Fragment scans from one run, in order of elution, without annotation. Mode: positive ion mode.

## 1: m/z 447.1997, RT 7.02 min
strong (>30%): 447.2056
medium (5-30%): 309.1469 327.1588 341.1735 355.1882 369.1691 387.1790 401.1930 415.1758 429.1861
weak (<5%): 323.1632 337.1425 351.1573 355.1548 383.1837 383.2241 385.2003 387.1384 397.1616 403.1684 411.1774 429.2361

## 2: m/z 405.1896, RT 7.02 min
strong (>30%): 405.1922
medium (5-30%): 267.1384 271.1318 281.1527 285.1463 299.1280 299.1642 309.1493 313.1444 317.1392 327.1598 331.1553 341.1750 343.1907 345.1344 345.1707 355.1564 359.1855 369.1695 373.1277 373.1660 387.1810

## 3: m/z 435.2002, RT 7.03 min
strong (>30%): 255.1372 269.1532 283.1311 297.1461 315.1211 315.1579 325.1416 329.1375 329.1739 331.1904 339.1573 343.1530 357.1684 361.1638 371.1835 375.1420 375.1812 385.1628 391.1714 399.1765 403.1759 417.1895

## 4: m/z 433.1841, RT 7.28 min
strong (>30%): 433.1812
medium (5-30%): 373.1631 401.1539 415.1667 415.2157
weak (<5%): 295.1317 299.1630 309.1465 313.1429 327.1574 327.1943 337.1799 341.1371 341.1737 345.1661 355.1530 355.1890 369.2039 373.2011 387.1778 387.2182 389.1927

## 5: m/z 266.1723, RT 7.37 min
strong (>30%): 266.1719
medium (5-30%): 266.0145 266.1074
weak (<5%): 265.1022

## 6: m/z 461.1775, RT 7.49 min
strong (>30%): 221.0794 223.0942 281.1534 315.1563 323.1252 323.1629 355.1531 365.1743 365.2109 369.1696 369.2070 383.1838 383.2224 389.1195 397.1998 401.1995 411.1789 415.2099 417.1820 429.1528 429.1952 443.2021

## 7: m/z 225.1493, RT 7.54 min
strong (>30%): 225.1480
weak (<5%): 100.1116 143.1175

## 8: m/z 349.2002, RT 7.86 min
strong (>30%): 349.2026
medium (5-30%): 89.0591 193.0849 203.1060 219.1012 221.1164 229.1214 243.1368 247.0961 249.1111 257.1529 267.1215 271.1315 271.1695 275.1623 276.1713 285.1825 289.1420 303.1971 313.1819 331.1558 331.1915

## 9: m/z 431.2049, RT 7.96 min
strong (>30%): 431.2098
medium (5-30%): 353.1769 371.1881 385.1985 413.1903
weak (<5%): 203.1067 267.1395 293.1546 297.1491 311.1287 311.1660 321.1504 325.1819 339.1613 339.1981 367.1917 369.2078 371.1499 387.1787 387.2174 399.1826 413.2411

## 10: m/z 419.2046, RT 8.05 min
strong (>30%): 419.2103
medium (5-30%): 255.1566 285.1503 295.1714 299.1661 309.1505 341.1770 355.1927 359.1865 387.1789 401.1953
weak (<5%): 271.1335 313.1472 313.1818 323.1665 327.1602 327.1974 345.1737 359.1512 373.2043 375.1800 387.1434

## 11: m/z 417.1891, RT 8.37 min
strong (>30%): 417.1861
medium (5-30%): 339.1930
weak (<5%): 281.1534 297.1482 311.1651 311.2005 325.1439 325.1790 339.1592 343.1866 353.1750 353.2115 357.1727 357.2014 367.1878 371.1848 371.2227 373.2002 385.1634 385.1983 399.1731 399.2202

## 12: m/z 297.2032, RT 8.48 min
strong (>30%): 297.2039
weak (<5%): 95.0849 195.1160 209.0960 209.1319 223.1107 223.1483 237.0902 237.1276 237.1623 241.1222 251.1436 251.1778 255.1012 255.1369 265.1220 269.1173 269.1544 269.1895 279.1393 279.1733 282.1384

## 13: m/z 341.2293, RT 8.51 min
strong (>30%): 341.2292
weak (<5%): 225.1263 235.1477 237.1258 239.1431 253.1205 253.1579 263.1440 267.1393 267.1741 281.1146 281.1530 281.1908 295.1334 295.1684 299.1646 309.1129 309.1494 313.1812 323.1301 323.1646 323.2000

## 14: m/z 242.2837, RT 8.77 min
strong (>30%): 242.2835
medium (5-30%): 242.0724 242.1078
weak (<5%): 241.1038 242.0153 242.1546

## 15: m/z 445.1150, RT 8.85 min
strong (>30%): 445.1149
weak (<5%): 325.1810 385.1984 413.1964 427.2499 430.0886

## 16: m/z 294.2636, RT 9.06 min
strong (>30%): 230.1628 248.1738 248.2023 276.1673
medium (5-30%): 56.0645 59.0705 64.9182 77.9585 103.0534 148.0840 194.7706 204.7975 204.9874 231.8770 280.0294

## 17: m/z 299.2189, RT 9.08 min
strong (>30%): 299.2184
medium (5-30%): 298.3463
weak (<5%): 299.3490

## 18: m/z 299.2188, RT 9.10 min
strong (>30%): 298.3464 299.2187
medium (5-30%): 299.3494

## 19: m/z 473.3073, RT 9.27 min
strong (>30%): 473.3069
medium (5-30%): 327.2496 328.2531

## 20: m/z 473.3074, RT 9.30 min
strong (>30%): 473.3075
medium (5-30%): 327.2497
weak (<5%): 283.2235 328.2528

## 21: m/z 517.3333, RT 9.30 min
strong (>30%): 517.3331
medium (5-30%): 371.2754
weak (<5%): 327.2493 372.2787

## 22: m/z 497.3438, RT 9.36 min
strong (>30%): 497.3440
medium (5-30%): 104.1066 184.0730 185.0765 229.1039 287.1458
weak (<5%): 86.0964 105.1099 231.1197 243.1205 335.2560 379.2822 423.3066 479.3294

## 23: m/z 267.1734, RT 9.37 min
strong (>30%): 98.9837 207.1009 235.0955 267.1734
medium (5-30%): 116.9944 155.0464 211.1097 211.1318 221.1315 225.1263 233.0373 239.1443 249.1291
weak (<5%): 140.0093 179.1052 207.1728 235.1671 239.1038

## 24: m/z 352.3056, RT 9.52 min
strong (>30%): 53.0456 75.8733 127.0367 216.8361 232.2605 263.0274 282.1571 294.3156 306.0977 313.2213 334.1288 335.2947 348.7475

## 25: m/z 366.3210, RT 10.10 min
strong (>30%): 53.9527 57.9434 60.9773 79.0516 203.8389 279.0499 345.0983 348.1481 359.9981

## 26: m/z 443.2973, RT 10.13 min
strong (>30%): 443.2981
weak (<5%): 327.2489 371.2754

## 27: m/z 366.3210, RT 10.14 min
strong (>30%): 55.0542 66.9814 71.8868 72.8768 102.9654 176.1031 223.1107 270.7712 327.2486 348.1132 349.7087 358.0798 359.9987

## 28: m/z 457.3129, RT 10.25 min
strong (>30%): 457.3131
medium (5-30%): 181.0855 401.1978 401.2358
weak (<5%): 153.0909 167.1431 209.1525 210.1849 237.1476 247.1317 283.2241 327.2498 383.2214 439.2504

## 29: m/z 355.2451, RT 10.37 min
strong (>30%): 355.2825
medium (5-30%): 355.2455

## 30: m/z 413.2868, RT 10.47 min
strong (>30%): 413.2868

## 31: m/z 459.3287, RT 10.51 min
strong (>30%): 459.3272
medium (5-30%): 458.3560
weak (<5%): 459.2723

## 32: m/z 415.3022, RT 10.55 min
strong (>30%): 415.3036
weak (<5%): 231.1370

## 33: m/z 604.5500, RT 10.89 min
strong (>30%): 283.2622 284.2654
medium (5-30%): 327.2509

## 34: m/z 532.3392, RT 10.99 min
strong (>30%): 226.1795 227.1829 228.1856 270.2056 271.2093 272.2126
medium (5-30%): 180.1740 181.1768 198.1845 199.1886 361.2469
weak (<5%): 163.1474 164.1511 209.1710 273.1939 360.2459

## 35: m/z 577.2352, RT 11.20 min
strong (>30%): 449.3228
medium (5-30%): 311.2187 450.3260
weak (<5%): 309.2391 577.2366

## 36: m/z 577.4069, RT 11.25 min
strong (>30%): 449.3227 577.4102
medium (5-30%): 283.2238 450.3260 462.3308
weak (<5%): 311.2178 327.2488 447.3057

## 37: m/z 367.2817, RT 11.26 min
strong (>30%): 367.2831
weak (<5%): 62.0619 65.9755 69.9395 108.8873 163.8765 186.9321 195.1365 199.1293 208.9491 322.0830 338.1920 349.0684 352.2019 361.7171

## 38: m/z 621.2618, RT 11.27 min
strong (>30%): 493.3489 494.3523
medium (5-30%): 327.2501 355.2449

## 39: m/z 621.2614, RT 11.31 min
strong (>30%): 493.3490
medium (5-30%): 353.2658 355.2450 494.3525
weak (<5%): 327.2502

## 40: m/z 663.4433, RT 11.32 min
strong (>30%): 663.4434
medium (5-30%): 283.2240 327.2496 371.2767 495.2646 551.3264
weak (<5%): 77.0822 119.0365 137.8715 325.2366 328.2561 355.2400 439.2025 481.0805 534.6930 535.3669 607.3886 631.3825

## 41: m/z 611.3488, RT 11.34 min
strong (>30%): 611.3484
weak (<5%): 250.1073 251.1110 283.2241 327.2500 371.2777 483.2830 575.3973

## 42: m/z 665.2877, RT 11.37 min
strong (>30%): 537.3748
medium (5-30%): 371.2761 399.2708 538.3781

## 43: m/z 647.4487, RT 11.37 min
strong (>30%): 327.2497 371.2760 647.4513
medium (5-30%): 283.2242 328.2525 519.3612

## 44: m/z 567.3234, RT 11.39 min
strong (>30%): 567.3234
medium (5-30%): 566.3289
weak (<5%): 566.4890

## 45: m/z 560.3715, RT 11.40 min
strong (>30%): 283.1088 283.2620 327.2496
medium (5-30%): 53.9097 80.0731 80.8796 86.0011 87.0444 101.9981 104.8979 153.0896 157.0113 178.1006 197.0710 239.8110 256.9558 266.0399 283.2253 328.2582 337.3247 358.8916 449.2771

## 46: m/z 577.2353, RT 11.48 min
strong (>30%): 449.3228 450.3262
medium (5-30%): 311.2187
weak (<5%): 283.2237

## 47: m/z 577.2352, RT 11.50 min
strong (>30%): 449.3231 450.3264
medium (5-30%): 311.2188 451.3292
weak (<5%): 283.2239 577.2371

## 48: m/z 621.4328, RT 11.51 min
strong (>30%): 327.2496 493.3484 621.4316
medium (5-30%): 283.2243 355.2449
weak (<5%): 506.3553 539.3848 603.4590

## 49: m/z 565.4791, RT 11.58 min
strong (>30%): 565.4785
weak (<5%): 565.2178 565.4057

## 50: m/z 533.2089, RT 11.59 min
strong (>30%): 405.2960
weak (<5%): 533.2151

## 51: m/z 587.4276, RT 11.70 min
strong (>30%): 587.4268
weak (<5%): 587.3104

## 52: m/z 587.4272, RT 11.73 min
strong (>30%): 587.4267

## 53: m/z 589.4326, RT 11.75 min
strong (>30%): 327.2493 587.4268
medium (5-30%): 283.2237 311.2185 461.3224

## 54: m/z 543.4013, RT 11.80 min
strong (>30%): 543.4028
medium (5-30%): 52.8994 63.9317 67.9709 71.0733 90.9625 97.0604 98.8529 126.1685 181.2302 252.7977 267.0235 497.9942

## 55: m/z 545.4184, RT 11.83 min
strong (>30%): 545.4153
weak (<5%): 543.4016

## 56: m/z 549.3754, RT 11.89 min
strong (>30%): 549.3697
weak (<5%): 111.0412 193.1555 237.1819 254.1850 265.2133 281.2076 283.1870 283.2215 325.2342 327.2517 461.2865 493.3151 521.3766

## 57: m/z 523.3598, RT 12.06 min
strong (>30%): 393.2968

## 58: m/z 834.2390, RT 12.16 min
strong (>30%): 167.0549 239.0943 299.0609 300.0616 301.0583 355.0690 356.0697 357.0670 359.0276
medium (5-30%): 91.0569 149.0446 221.0840 225.0421 240.0949 241.0913 285.0084 303.0195 344.9743 360.0277 361.0254 373.0793 375.0777

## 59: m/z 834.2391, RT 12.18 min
strong (>30%): 167.0549 239.0944 299.0610 300.0617 301.0587 355.0690 356.0700 357.0671 359.0275
medium (5-30%): 91.0569 149.0444 221.0837 225.0424 240.0950 241.0916 285.0090 303.0196 344.9741 360.0277 361.0256 373.0799 375.0772

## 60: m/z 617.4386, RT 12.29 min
strong (>30%): 325.2345
medium (5-30%): 326.2379 617.4376

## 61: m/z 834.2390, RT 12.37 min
strong (>30%): 167.0550 239.0945 299.0611 300.0616 301.0587 355.0691 356.0697 357.0670 359.0275
medium (5-30%): 91.0570 149.0446 221.0833 225.0424 240.0953 241.0913 285.0090 303.0190 344.9745 360.0283 361.0253 373.0800 375.0782

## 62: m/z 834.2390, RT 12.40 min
strong (>30%): 167.0549 239.0943 299.0609 300.0615 301.0585 355.0690 356.0696 357.0668 359.0275
medium (5-30%): 91.0569 149.0444 221.0837 225.0422 240.0950 241.0912 285.0085 303.0188 344.9744 360.0278 361.0253 373.0796 375.0777

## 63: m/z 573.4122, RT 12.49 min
strong (>30%): 281.2079 573.4106
medium (5-30%): 259.1298 282.2113
weak (<5%): 283.2237

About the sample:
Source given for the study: environmental samples
Acquired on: Q Exactive
This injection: setting: GOSHIP cruise, Pacific, deep water (>500 m); material: deep seawater dissolved organic matter
Study: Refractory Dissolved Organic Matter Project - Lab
